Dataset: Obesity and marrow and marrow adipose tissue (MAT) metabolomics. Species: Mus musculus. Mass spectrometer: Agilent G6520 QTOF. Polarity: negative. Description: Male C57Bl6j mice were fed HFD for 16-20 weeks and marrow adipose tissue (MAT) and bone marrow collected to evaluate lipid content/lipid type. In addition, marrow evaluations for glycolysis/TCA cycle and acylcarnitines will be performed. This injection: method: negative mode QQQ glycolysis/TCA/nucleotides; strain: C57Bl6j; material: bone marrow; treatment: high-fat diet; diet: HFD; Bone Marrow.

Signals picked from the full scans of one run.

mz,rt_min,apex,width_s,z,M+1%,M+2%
898.904,6.72,3.2e3,28,-,-,-
954.866,6.72,2.7e3,28,-,-,-
984.845,6.72,2.5e3,20,1,99,-
1132.739,6.72,2.2e3,23,1,85,-
953.869,6.72,2.2e3,30,-,-,-
1100.765,6.72,2.1e3,27,-,-,-
900.901,6.72,1.9e3,26,-,-,-
796.612,6.72,1.8e3,6,-,-,-
1128.748,6.72,1.5e3,21,-,-,-
1047.793,6.72,1.2e3,13,-,-,-
869.925,6.74,3.8e3,23,1,63,-
724.029,6.74,3.5e3,26,-,-,-
1072.787,6.74,2.5e3,18,1,104,92
1101.763,6.74,2.4e3,25,-,-,-
942.413,6.74,2.4e3,6,-,-,-
779.990,6.74,2.3e3,28,-,-,-
1061.320,6.74,2.3e3,14,-,-,-
1159.720,6.74,2.0e3,21,1,113,-
983.846,6.74,2.0e3,26,-,-,-
1011.829,6.74,1.9e3,27,-,-,-
976.288,6.74,1.7e3,10,-,-,-
1157.727,6.74,1.5e3,11,-,-,-
598.589,6.74,1.4e3,21,-,-,-
808.968,6.75,2.9e3,30,-,-,-
1043.803,6.75,2.7e3,24,-,-,-
1041.808,6.75,2.5e3,19,-,-,-
1130.747,6.75,2.4e3,15,-,-,-
1012.828,6.75,2.4e3,30,-,-,-
894.911,6.75,1.9e3,27,-,-,-
1116.565,6.75,1.4e3,22,-,-,-
306.798,6.75,1.3e3,12,-,-,-
835.954,6.75,1.3e3,18,-,-,-
1013.825,6.77,2.8e3,28,-,-,-
899.903,6.77,2.7e3,30,-,-,-
1016.818,6.77,2.4e3,17,-,-,-
1191.696,6.77,2.2e3,20,-,-,-
1188.704,6.77,2.1e3,25,1,107,-
366.753,6.77,2.0e3,36,-,-,-
1187.699,6.77,1.7e3,22,-,-,-
1069.785,6.77,1.4e3,27,-,-,-
602.583,6.79,1.7e3,37,-,-,-
1193.693,6.79,1.3e3,9,-,-,-
959.860,6.79,1.3e3,11,-,-,-
310.791,6.79,1.3e3,33,-,-,-
214.049,6.80,3.0e3,15,-,-,-
1102.761,6.80,2.4e3,24,-,-,-
1131.743,6.80,2.3e3,25,-,-,-
1045.797,6.80,2.2e3,15,-,-,-
522.285,6.82,2.0e3,40,-,-,-
1135.229,6.82,1.4e3,21,-,-,-
1097.909,6.82,1.3e3,9,-,-,-
1158.723,6.84,1.7e3,30,-,-,-
1117.256,6.85,4.3e3,6,-,-,-
132.920,6.85,1.9e3,76,-,-,-
189.028,6.87,2.9e3,10,-,-,-
1097.271,6.87,1.2e3,25,-,-,-
1119.248,6.89,2.9e3,4,-,-,-
1025.273,6.89,1.5e3,9,-,-,-
1112.222,6.89,1.4e3,7,-,-,-
996.287,6.90,2.6e3,66,-,-,-
270.976,6.90,2.3e3,9,-,-,-
1088.880,6.90,1.9e3,61,-,-,-
175.044,6.90,1.7e3,18,-,-,-
1075.775,6.90,1.5e3,24,-,-,-
365.137,6.90,1.4e3,41,-,-,-
1059.238,6.92,4.0e3,7,-,-,-
614.558,6.92,2.5e3,73,-,-,-
1113.250,6.92,2.0e3,9,-,-,-
1127.525,6.92,1.5e3,43,-,-,-
1115.898,6.92,1.4e3,16,-,-,-
208.932,6.92,1.3e3,9,-,-,-
592.569,6.94,2.7e3,69,-,-,-
742.458,6.94,2.3e3,78,-,-,-
652.524,6.95,2.9e3,69,-,-,-
1128.191,6.95,1.5e3,59,-,-,-
1104.853,6.95,1.5e3,16,-,-,-
272.003,6.95,1.2e3,8,-,-,-
1118.198,6.97,3.7e3,64,-,-,-
973.298,6.97,3.6e3,65,-,-,-
788.436,6.97,2.2e3,75,-,-,-
1066.237,6.97,1.9e3,52,-,-,-
189.973,6.97,1.8e3,14,-,-,-
1106.221,6.97,1.5e3,13,-,-,-
885.454,6.99,5.2e3,27,-,-,-
998.284,6.99,5.0e3,62,-,-,-
732.473,6.99,4.5e3,75,-,-,-
1116.200,6.99,4.2e3,64,-,-,-
1107.539,6.99,2.0e3,53,-,-,-
672.518,6.99,1.7e3,72,-,-,-
995.290,6.99,1.6e3,49,-,-,-
1124.196,6.99,1.5e3,58,-,-,-
858.376,7.00,3.5e3,71,-,-,-
964.309,7.00,1.7e3,71,-,-,-
829.395,7.00,1.3e3,14,-,-,-
791.438,7.02,2.9e3,64,-,-,-
1086.885,7.02,2.2e3,64,-,-,-
1067.567,7.02,2.2e3,52,-,-,-
848.392,7.02,2.1e3,71,-,-,-
799.419,7.02,2.1e3,71,-,-,-
1068.234,7.02,2.0e3,56,-,-,-
1105.542,7.02,1.7e3,51,-,-,-
508.625,7.04,3.9e3,73,-,-,-
1142.183,7.04,3.3e3,63,-,-,-
1141.188,7.04,1.6e3,50,-,-,-
1089.545,7.04,1.6e3,45,-,-,-
1151.173,7.04,1.5e3,58,-,-,-
212.840,7.05,6.3e3,79,-,-,-
1147.177,7.05,4.8e3,62,-,-,-
943.321,7.05,4.4e3,68,-,-,-
1115.214,7.05,3.9e3,55,-,-,-
544.270,7.05,3.4e3,41,-,-,-
820.412,7.05,2.0e3,57,-,-,-
705.491,7.05,2.0e3,61,-,-,-
1112.205,7.05,1.6e3,55,-,-,-
593.566,7.05,1.5e3,62,-,-,-
889.439,7.05,1.4e3,26,-,-,-
1171.173,7.05,1.3e3,49,-,-,-
763.451,7.07,4.9e3,68,-,-,-
1060.238,7.07,3.5e3,66,-,-,-
967.307,7.07,3.1e3,64,-,-,-
1176.158,7.07,2.5e3,58,1,88,-
1003.279,7.07,2.5e3,58,-,-,-
1110.208,7.07,1.4e3,28,-,-,-
1144.847,7.07,1.4e3,45,-,-,-
1065.569,7.07,1.3e3,47,-,-,-
1087.220,7.09,5.2e3,63,-,-,-
880.368,7.09,4.9e3,67,-,-,-
939.327,7.09,4.6e3,67,-,-,-
997.286,7.09,4.2e3,60,-,-,-
909.347,7.09,4.0e3,65,-,-,-
916.336,7.09,3.5e3,69,-,-,-
588.575,7.09,2.4e3,69,-,-,-
684.499,7.09,2.4e3,70,-,-,-
1126.857,7.09,1.6e3,48,-,-,-
1108.868,7.09,1.4e3,50,-,-,-
1146.840,7.09,1.3e3,52,-,-,-
941.324,7.10,5.9e3,66,-,-,-
621.548,7.10,5.2e3,68,-,-,-
908.348,7.10,3.8e3,71,-,-,-
1055.246,7.10,2.7e3,62,-,-,-
828.400,7.10,2.4e3,70,1,63,-
1054.246,7.10,2.0e3,64,-,-,-
770.440,7.10,1.8e3,68,-,-,-
587.576,7.10,1.3e3,46,-,-,-
735.469,7.12,6.4e3,69,-,-,-
826.402,7.12,6.3e3,67,-,-,-
881.369,7.12,6.1e3,58,-,-,-
822.408,7.12,6.0e3,68,-,-,-
884.362,7.12,5.8e3,69,-,-,-
1084.224,7.12,4.4e3,66,-,-,-
96.922,7.12,4.2e3,85,-,-,-
1089.217,7.12,3.8e3,64,-,-,-
1143.182,7.12,3.8e3,58,-,-,-
1172.161,7.12,1.9e3,51,-,-,-
1145.518,7.12,1.4e3,23,-,-,-
740.461,7.14,5.8e3,73,-,-,-
1024.265,7.14,5.0e3,70,-,-,-
821.411,7.14,4.3e3,68,-,-,-
624.543,7.14,4.1e3,73,-,-,-
332.752,7.14,2.2e3,78,-,-,-
1068.897,7.14,1.8e3,48,-,-,-
1083.224,7.14,1.7e3,48,-,-,-
1004.275,7.14,1.7e3,62,-,-,-
744.454,7.14,1.6e3,58,-,-,-
1108.207,7.14,1.5e3,60,-,-,-
940.324,7.15,5.6e3,68,-,-,-
646.534,7.15,5.3e3,71,-,-,-
966.306,7.15,5.1e3,71,-,-,-
1090.214,7.15,4.5e3,65,-,-,-
1034.250,7.15,4.0e3,70,1,28,-
590.571,7.15,3.8e3,64,-,-,-
739.464,7.15,3.8e3,66,-,-,-
802.413,7.15,3.5e3,70,-,-,-
938.327,7.15,3.3e3,68,-,-,-
1061.239,7.15,2.4e3,61,-,-,-
1106.211,7.15,1.8e3,48,-,-,-
1082.227,7.15,1.4e3,51,-,-,-
1144.180,7.17,6.1e3,64,1,88,-
999.283,7.17,5.7e3,67,1,98,84
1148.175,7.17,5.4e3,61,1,57,-
682.502,7.17,5.4e3,74,-,-,-
1117.212,7.17,4.5e3,56,-,-,-
885.362,7.17,4.3e3,53,-,-,-
827.402,7.17,4.0e3,69,-,-,-
976.291,7.17,2.9e3,71,-,-,-
1173.165,7.17,2.3e3,50,-,-,-
708.487,7.17,2.1e3,71,-,-,-
945.319,7.17,2.1e3,55,1,69,-
1066.900,7.17,1.9e3,55,-,-,-
1022.269,7.17,1.7e3,70,-,-,-
513.742,7.17,1.6e3,46,-,-,-
797.423,7.19,5.6e3,67,-,-,-
851.388,7.19,5.3e3,67,-,-,-
1058.239,7.19,4.7e3,68,1,93,-
915.338,7.19,3.0e3,68,-,-,-
857.380,7.19,2.6e3,70,-,-,-
707.489,7.19,2.4e3,67,-,-,-
937.330,7.19,2.2e3,52,-,-,-
1106.871,7.19,1.9e3,53,-,-,-
1125.529,7.19,1.5e3,48,-,-,-
